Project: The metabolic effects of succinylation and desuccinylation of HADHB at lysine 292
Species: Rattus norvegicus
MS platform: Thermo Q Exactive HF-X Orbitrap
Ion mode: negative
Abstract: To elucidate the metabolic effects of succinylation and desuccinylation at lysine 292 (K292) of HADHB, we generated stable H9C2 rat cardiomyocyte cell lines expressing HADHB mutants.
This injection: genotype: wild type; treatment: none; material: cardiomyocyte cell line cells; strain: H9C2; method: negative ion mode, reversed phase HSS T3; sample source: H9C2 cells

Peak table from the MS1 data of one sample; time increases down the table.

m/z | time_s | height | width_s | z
471.0611 | 214 | 2.5e6 | 10 | 1
455.0870 | 214 | 1.2e6 | 10 | -
703.2063 | 214 | 1.2e6 | 7 | -
411.0588 | 214 | 1.0e6 | 9 | -
706.3900 | 214 | 1.0e6 | 6 | 2
76.7796 | 214 | 8.3e5 | 11 | -
330.0968 | 214 | 6.1e5 | 11 | -
725.1888 | 214 | 6.1e5 | 6 | -
353.0985 | 214 | 5.9e5 | 11 | -
516.1134 | 214 | 5.8e5 | 6 | -
118.0398 | 214 | 5.5e5 | 13 | -
285.1032 | 214 | 5.4e5 | 6 | -
410.5632 | 214 | 5.2e5 | 21 | -
273.1247 | 214 | 3.8e6 | 9 | -
409.0587 | 214 | 2.9e6 | 10 | -
547.7932 | 214 | 1.9e6 | 5 | 2
137.0707 | 214 | 1.4e6 | 9 | -
255.0526 | 214 | 1.4e6 | 5 | -
387.0782 | 214 | 1.3e6 | 9 | -
164.0345 | 214 | 7.9e5 | 14 | -
167.0374 | 214 | 5.6e5 | 9 | -
414.0789 | 214 | 5.1e5 | 5 | -
179.0699 | 215 | 2.2e6 | 7 | -
504.2026 | 215 | 1.0e6 | 8 | -
801.8347 | 215 | 8.1e5 | 7 | -
524.9289 | 215 | 7.7e5 | 14 | -
357.1202 | 215 | 7.2e5 | 5 | -
479.1598 | 215 | 6.1e5 | 15 | -
206.0820 | 216 | 1.4e6 | 5 | -
195.0642 | 216 | 1.1e6 | 11 | -
111.0803 | 216 | 9.0e5 | 11 | -
393.0969 | 216 | 6.0e5 | 5 | -
498.1535 | 216 | 5.4e5 | 5 | -
145.0861 | 217 | 3.3e6 | 8 | -
642.7915 | 217 | 9.6e5 | 5 | -
153.1022 | 217 | 5.9e5 | 4 | -
121.0383 | 217 | 5.6e5 | 13 | -
154.0913 | 217 | 3.2e6 | 8 | 1
270.1166 | 217 | 2.5e6 | 9 | 1
198.0814 | 217 | 1.6e6 | 8 | -
